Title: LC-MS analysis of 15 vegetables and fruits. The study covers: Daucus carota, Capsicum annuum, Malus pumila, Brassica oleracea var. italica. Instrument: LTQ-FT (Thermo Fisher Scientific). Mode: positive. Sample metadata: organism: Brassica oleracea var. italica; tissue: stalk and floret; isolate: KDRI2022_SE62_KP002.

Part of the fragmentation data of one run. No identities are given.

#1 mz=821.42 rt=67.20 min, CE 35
BEGIN PEAKS
263.08,17
277.20,14
317.44,14
325.40,22
335.21,36
353.20,21
369.32,15
377.10,34
401.43,16
405.40,22
417.59,40
442.86,28
443.55,100
461.37,28
479.34,43
491.22,14
497.30,82
603.23,22
640.32,20
641.21,58
657.08,16
658.33,25
659.29,29
671.49,16
711.37,16
723.25,27
802.21,24
803.26,45
END PEAKS

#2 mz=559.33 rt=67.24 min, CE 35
BEGIN PEAKS
487.31,2
505.45,14
523.38,59
541.22,100
END PEAKS

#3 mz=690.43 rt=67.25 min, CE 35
BEGIN PEAKS
292.26,3
310.22,6
335.22,4
338.37,3
350.25,3
356.12,4
366.14,3
384.24,5
394.24,3
412.34,8
430.23,4
528.27,2
599.41,16
626.56,4
644.59,26
646.64,6
654.51,3
672.40,100
673.52,4
END PEAKS

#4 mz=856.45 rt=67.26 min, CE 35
BEGIN PEAKS
279.00,17
353.38,13
396.68,14
497.65,32
500.11,13
503.77,11
550.60,18
573.59,14
605.44,13
611.40,31
682.89,29
691.41,28
694.09,37
695.06,38
697.39,12
715.52,19
717.23,18
727.42,33
758.78,19
770.23,14
775.38,11
793.29,27
813.48,12
818.20,23
819.73,33
820.50,28
837.45,19
838.52,100
END PEAKS

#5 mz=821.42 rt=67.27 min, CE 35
BEGIN PEAKS
277.17,27
335.20,25
351.53,46
363.32,34
377.20,45
407.58,30
419.21,24
423.61,26
443.39,64
461.20,73
469.35,37
479.26,40
497.24,61
540.43,22
586.98,21
654.56,20
657.00,56
658.40,36
730.87,29
732.55,45
735.24,23
739.85,28
757.48,27
767.30,40
790.96,23
802.31,100
803.36,48
804.29,23
END PEAKS

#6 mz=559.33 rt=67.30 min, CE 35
BEGIN PEAKS
461.24,2
487.32,2
505.34,12
523.34,69
540.55,8
541.26,100
END PEAKS

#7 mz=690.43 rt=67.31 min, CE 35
BEGIN PEAKS
310.22,4
335.39,2
356.27,3
366.25,2
367.40,2
384.26,6
412.12,6
430.31,6
528.51,2
599.45,14
610.44,2
626.57,5
644.50,32
645.46,3
646.47,7
654.36,4
672.39,100
673.51,6
END PEAKS

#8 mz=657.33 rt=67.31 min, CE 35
BEGIN PEAKS
203.02,9
204.14,24
219.05,8
220.11,12
275.27,48
291.20,39
357.28,3
421.33,4
433.44,2
437.08,15
454.28,4
477.43,5
493.39,53
494.41,4
495.39,51
511.36,100
512.37,3
521.24,4
549.20,2
621.22,2
639.21,30
640.46,15
END PEAKS

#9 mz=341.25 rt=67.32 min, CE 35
BEGIN PEAKS
307.23,4
325.22,100
END PEAKS

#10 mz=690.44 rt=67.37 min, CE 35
BEGIN PEAKS
292.26,2
310.21,3
338.14,2
367.11,2
384.24,6
412.17,7
430.21,4
528.26,3
599.53,17
610.48,3
626.39,4
644.51,33
646.50,5
672.47,100
673.49,6
END PEAKS

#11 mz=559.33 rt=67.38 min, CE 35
BEGIN PEAKS
488.28,3
498.89,2
505.36,6
506.29,11
523.38,22
524.32,50
525.47,3
541.37,38
542.28,100
END PEAKS

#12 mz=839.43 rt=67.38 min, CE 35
BEGIN PEAKS
467.09,8
471.48,7
504.17,16
514.21,7
523.33,11
532.46,6
563.52,10
599.45,7
601.43,11
624.38,6
646.99,13
663.31,13
665.71,9
667.51,37
672.81,7
677.55,18
741.60,12
762.96,22
766.68,18
775.56,17
778.74,10
800.40,10
802.59,10
806.46,6
810.66,14
811.99,8
820.08,18
821.30,100
END PEAKS

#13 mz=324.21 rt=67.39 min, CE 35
BEGIN PEAKS
212.11,3
268.12,100
END PEAKS

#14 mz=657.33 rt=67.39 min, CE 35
BEGIN PEAKS
203.03,6
204.10,25
219.03,19
220.14,17
275.23,66
291.22,38
349.32,4
375.27,3
402.16,3
421.11,5
437.06,12
445.78,2
447.52,3
454.42,7
477.14,8
493.37,58
495.29,62
496.26,5
511.27,100
512.28,3
521.30,2
581.08,3
595.26,5
597.29,3
611.26,3
630.05,4
639.08,18
640.34,23
END PEAKS

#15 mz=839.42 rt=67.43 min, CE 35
BEGIN PEAKS
265.15,75
270.39,23
393.34,11
465.43,22
560.37,21
561.53,17
586.77,17
618.00,44
663.46,24
667.40,82
675.70,46
676.46,26
677.39,62
679.21,25
693.56,56
696.24,19
740.37,16
743.41,29
767.50,21
771.42,29
775.47,100
779.52,24
785.16,15
791.50,13
795.68,18
802.24,45
820.27,63
821.42,86
END PEAKS

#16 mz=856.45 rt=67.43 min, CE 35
BEGIN PEAKS
251.02,17
354.39,8
434.31,10
440.16,8
458.03,18
497.17,16
497.96,30
527.48,11
533.29,10
606.57,9
627.42,14
688.09,18
694.13,19
696.51,20
736.69,10
739.05,7
751.77,9
776.03,8
783.30,23
793.39,26
799.22,38
801.18,19
813.34,12
820.47,10
821.31,12
822.38,9
839.15,100
839.76,7
END PEAKS

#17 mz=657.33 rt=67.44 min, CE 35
BEGIN PEAKS
203.00,19
204.02,33
219.26,10
220.10,22
275.13,78
291.22,49
421.22,7
437.18,9
438.29,4
439.19,5
454.30,17
477.33,7
493.38,96
494.52,8
495.41,61
511.37,100
542.83,2
599.48,3
602.95,3
620.24,5
621.19,5
621.83,2
624.74,4
625.37,2
638.73,7
639.42,26
640.41,25
657.49,3
END PEAKS

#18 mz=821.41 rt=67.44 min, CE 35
BEGIN PEAKS
279.07,24
335.55,84
336.45,82
341.59,23
345.43,32
351.69,25
363.40,31
370.41,25
387.57,25
419.27,30
426.32,30
443.33,100
444.43,83
461.28,75
462.31,78
479.50,82
480.38,58
497.30,75
498.20,31
625.38,28
642.20,31
660.37,41
702.04,28
722.62,47
763.58,27
778.77,43
785.53,23
803.35,36
END PEAKS

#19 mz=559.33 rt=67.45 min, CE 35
BEGIN PEAKS
449.96,2
462.40,3
482.31,2
489.89,3
497.14,3
505.49,5
506.34,6
523.23,21
524.28,63
541.36,34
542.32,100
END PEAKS

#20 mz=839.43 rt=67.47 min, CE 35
BEGIN PEAKS
412.31,15
423.19,15
493.14,7
504.39,10
505.51,17
583.36,8
625.31,14
652.05,16
665.42,17
671.19,20
676.52,12
677.42,30
685.35,24
717.13,23
718.83,8
737.46,7
751.06,21
756.13,6
763.45,14
775.53,60
778.55,9
781.47,16
792.74,6
795.52,32
802.63,16
804.33,11
807.19,12
821.17,100
END PEAKS

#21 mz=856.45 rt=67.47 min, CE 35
BEGIN PEAKS
261.19,35
311.19,18
336.18,27
353.73,34
414.95,17
429.27,17
439.26,34
498.22,27
532.10,33
572.46,36
648.48,17
672.10,27
677.48,21
685.32,34
694.48,37
695.41,67
773.34,17
794.09,44
813.37,15
814.69,15
816.77,17
820.46,36
821.40,33
822.32,23
826.14,31
835.20,26
839.24,100
848.29,23
END PEAKS

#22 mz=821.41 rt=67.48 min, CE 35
BEGIN PEAKS
261.09,25
333.24,35
335.19,35
336.38,40
351.31,65
352.73,42
369.28,46
370.37,47
377.60,27
378.31,43
387.39,21
419.25,37
431.47,27
443.24,56
444.45,82
461.28,74
462.41,72
479.25,69
480.25,100
497.34,88
498.18,36
568.36,26
641.29,30
658.98,38
660.38,74
778.49,34
803.79,37
804.48,41
END PEAKS

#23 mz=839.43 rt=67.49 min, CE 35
BEGIN PEAKS
276.59,19
349.48,6
433.02,6
483.24,17
528.63,13
547.29,28
592.45,15
598.64,17
610.49,6
630.12,23
633.45,26
667.56,8
669.47,7
677.40,8
679.77,12
691.41,31
693.46,8
735.48,12
737.37,20
742.27,8
766.37,34
778.16,17
782.40,8
790.31,7
796.29,27
803.30,18
821.88,100
822.60,22
END PEAKS

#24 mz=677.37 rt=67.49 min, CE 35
BEGIN PEAKS
260.98,10
331.07,14
421.26,12
474.82,21
505.06,23
505.89,17
515.34,9
518.82,12
543.28,11
551.99,13
561.07,10
562.91,22
598.24,14
603.41,12
606.75,15
612.20,13
616.06,30
617.56,17
622.82,24
632.33,10
641.10,51
642.10,14
647.38,15
650.38,16
656.44,11
658.55,100
659.39,79
660.50,11
END PEAKS

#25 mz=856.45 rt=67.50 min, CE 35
BEGIN PEAKS
253.32,42
260.91,25
306.25,30
354.28,18
419.24,39
522.47,22
534.37,20
539.57,21
577.59,41
584.44,19
604.39,47
660.21,58
676.22,18
678.33,29
686.57,41
693.38,63
695.20,39
696.56,25
743.57,24
793.41,33
795.56,49
798.58,37
803.53,29
812.62,27
814.21,56
821.70,61
838.58,89
839.52,100
END PEAKS

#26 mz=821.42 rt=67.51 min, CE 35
BEGIN PEAKS
271.16,29
306.11,20
333.27,26
335.24,100
336.21,50
351.30,33
352.34,27
363.23,25
369.29,46
370.16,20
380.44,20
387.59,27
419.47,21
443.31,46
444.49,58
461.34,39
462.38,61
479.32,81
480.33,92
497.28,19
498.20,77
641.66,23
658.50,45
659.32,24
660.18,20
785.97,27
789.94,22
803.75,69
END PEAKS

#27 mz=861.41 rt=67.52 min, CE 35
BEGIN PEAKS
347.13,9
365.22,13
407.11,8
421.12,3
437.06,3
467.24,11
509.24,23
510.24,3
527.21,41
528.27,6
537.35,19
538.53,4
583.31,28
584.27,2
680.58,7
698.35,12
699.44,100
700.46,26
801.39,5
842.57,3
843.42,3
END PEAKS

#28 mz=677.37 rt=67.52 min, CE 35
BEGIN PEAKS
236.92,11
251.14,10
310.98,10
317.12,13
335.44,20
347.10,10
479.38,9
505.32,53
513.25,18
515.64,27
529.41,10
537.60,10
543.88,19
547.55,12
567.23,17
579.41,23
596.82,22
600.97,41
613.55,16
623.29,19
626.82,25
630.46,14
631.86,14
640.30,11
641.03,20
649.21,11
658.83,100
659.57,76
END PEAKS

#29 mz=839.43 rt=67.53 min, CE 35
BEGIN PEAKS
291.02,8
366.28,20
374.04,10
508.48,18
528.97,8
547.39,17
592.62,35
638.25,31
649.25,12
654.28,12
660.92,9
663.76,26
678.34,29
684.47,14
685.20,32
691.18,8
693.42,24
731.97,21
742.33,24
744.24,16
760.21,7
765.42,10
775.38,18
781.40,14
794.20,8
800.49,9
821.10,16
822.38,100
END PEAKS

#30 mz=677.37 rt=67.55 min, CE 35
BEGIN PEAKS
253.15,15
265.10,14
322.95,12
369.08,17
371.34,10
380.39,13
383.33,9
469.51,7
497.50,11
521.72,32
525.64,8
541.09,7
579.47,13
581.47,10
603.38,16
605.36,11
614.31,8
615.61,12
617.24,9
623.42,13
630.51,31
638.92,10
641.03,27
654.92,11
658.14,20
659.18,100
659.92,13
666.89,23
END PEAKS

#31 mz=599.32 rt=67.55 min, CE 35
BEGIN PEAKS
513.36,2
555.41,5
571.39,2
581.31,100
582.37,19
END PEAKS

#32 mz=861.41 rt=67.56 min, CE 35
BEGIN PEAKS
347.12,9
365.08,9
407.25,12
421.23,4
437.20,6
467.27,8
491.17,2
509.27,36
510.29,5
527.26,44
528.38,7
537.35,19
538.44,3
583.24,26
584.28,5
680.34,7
681.35,4
698.42,15
699.42,100
700.51,18
801.05,2
842.79,2
END PEAKS

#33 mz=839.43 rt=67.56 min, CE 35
BEGIN PEAKS
245.14,9
445.29,5
477.54,10
501.25,10
510.47,7
514.35,9
553.62,5
561.08,9
571.30,11
608.07,4
657.65,10
677.77,5
678.83,6
694.43,9
724.41,8
730.32,9
742.85,23
754.65,8
759.81,12
766.38,10
775.39,5
776.00,11
779.48,16
781.38,8
794.10,10
804.63,24
807.46,5
822.28,100
END PEAKS

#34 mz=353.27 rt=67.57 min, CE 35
BEGIN PEAKS
120.90,3
123.01,5
135.07,4
149.06,4
160.64,3
163.01,5
165.01,3
169.18,4
173.03,11
175.16,3
177.16,3
179.11,4
187.18,6
191.13,3
201.14,4
216.70,2
237.26,3
243.25,34
261.23,100
263.41,3
279.24,14
295.26,2
297.15,3
307.16,4
317.16,16
335.24,79
336.27,7
344.24,3
END PEAKS

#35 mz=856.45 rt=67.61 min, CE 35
BEGIN PEAKS
261.16,10
353.32,39
358.14,10
479.24,10
497.20,100
501.47,10
579.13,22
611.88,20
614.37,12
659.12,12
672.06,12
682.49,23
695.59,35
734.78,11
742.52,33
755.38,10
782.12,12
784.33,31
791.70,13
794.82,51
797.45,20
812.49,26
815.51,22
820.45,21
829.19,14
834.13,15
838.31,71
851.93,18
END PEAKS

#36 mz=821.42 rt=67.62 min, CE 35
BEGIN PEAKS
235.14,11
243.28,25
269.22,12
277.15,10
293.29,11
315.18,17
335.40,39
341.31,22
351.34,27
353.13,18
369.29,30
377.26,33
425.05,29
443.24,92
461.27,100
479.34,74
497.20,50
567.28,16
658.40,54
723.55,10
740.66,17
745.02,15
763.13,13
784.48,17
789.50,29
791.40,15
802.48,24
803.45,39
END PEAKS

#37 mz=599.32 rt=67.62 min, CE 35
BEGIN PEAKS
513.30,3
555.32,6
571.37,5
581.37,100
582.35,18
END PEAKS

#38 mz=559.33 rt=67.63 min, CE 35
BEGIN PEAKS
480.82,3
488.17,3
498.42,2
505.38,6
506.29,12
523.27,14
524.34,64
532.59,3
541.36,52
542.25,100
END PEAKS

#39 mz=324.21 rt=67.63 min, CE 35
BEGIN PEAKS
211.99,3
268.13,100
END PEAKS

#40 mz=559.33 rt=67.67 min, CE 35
BEGIN PEAKS
487.24,2
505.29,13
523.32,65
540.63,14
541.27,100
END PEAKS

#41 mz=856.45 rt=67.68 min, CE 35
BEGIN PEAKS
261.29,6
365.23,8
371.30,7
423.17,5
473.43,4
498.29,5
547.43,25
557.29,5
563.35,19
576.55,5
594.39,3
604.33,3
645.54,11
659.69,6
667.72,12
674.98,8
691.51,4
693.16,7
723.90,9
750.50,10
754.87,12
758.44,14
763.17,9
789.68,16
791.70,8
794.05,4
838.17,100
838.86,3
END PEAKS

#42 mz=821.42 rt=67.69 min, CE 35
BEGIN PEAKS
243.33,16
263.31,15
297.35,23
335.34,49
345.16,23
351.29,29
363.27,29
369.48,17
404.68,23
406.83,30
443.37,72
461.27,39
479.19,100
497.24,40
512.07,15
526.53,16
534.84,26
641.48,28
657.49,25
658.53,40
659.41,40
723.55,24
740.68,22
741.41,30
759.55,15
777.17,19
802.37,39
803.31,88
END PEAKS

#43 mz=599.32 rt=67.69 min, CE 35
BEGIN PEAKS
513.31,4
555.36,6
557.33,3
571.45,3
581.31,100
582.39,18
END PEAKS

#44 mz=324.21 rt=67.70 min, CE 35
BEGIN PEAKS
212.04,3
268.16,100
END PEAKS

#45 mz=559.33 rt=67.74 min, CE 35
BEGIN PEAKS
505.30,8
523.38,65
541.21,100
END PEAKS

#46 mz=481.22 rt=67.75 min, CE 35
BEGIN PEAKS
199.01,7
220.70,20
249.03,15
287.41,11
295.01,8
308.83,37
316.98,9
326.99,9
332.14,13
343.23,7
350.96,12
361.40,8
365.16,13
368.91,9
383.27,75
384.29,9
391.61,26
404.32,9
417.22,17
421.43,20
423.09,25
430.72,18
432.99,9
450.71,10
452.97,12
463.25,100
464.60,7
471.73,7
END PEAKS

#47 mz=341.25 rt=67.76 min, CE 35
BEGIN PEAKS
307.28,2
325.22,100
END PEAKS

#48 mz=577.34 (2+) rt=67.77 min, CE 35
BEGIN PEAKS
253.14,8
295.10,3
335.14,6
349.40,3
406.12,5
415.32,5
444.40,3
478.55,3
479.28,4
488.22,3
496.31,5
503.45,3
505.11,10
519.19,4
523.27,47
531.02,3
533.72,6
538.30,6
539.72,3
540.63,6
541.30,66
544.77,4
549.81,3
559.09,100
561.17,6
567.72,4
714.42,3
971.04,3
END PEAKS

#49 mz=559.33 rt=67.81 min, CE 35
BEGIN PEAKS
505.32,12
523.34,57
541.16,100
END PEAKS

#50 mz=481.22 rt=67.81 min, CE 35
BEGIN PEAKS
178.99,4
237.19,6
265.21,5
293.41,9
309.18,5
344.12,10
350.75,5
352.42,7
368.53,16
381.09,9
383.20,44
390.20,9
393.63,5
407.08,9
409.16,6
417.35,5
423.25,7
430.92,28
432.22,5
436.12,7
439.67,8
448.88,5
452.33,5
453.25,18
462.44,28
463.29,100
465.29,4
471.74,7
END PEAKS

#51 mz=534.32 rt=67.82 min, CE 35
BEGIN PEAKS
184.06,100
372.37,2
497.79,3
498.44,25
502.10,2
516.21,17
END PEAKS
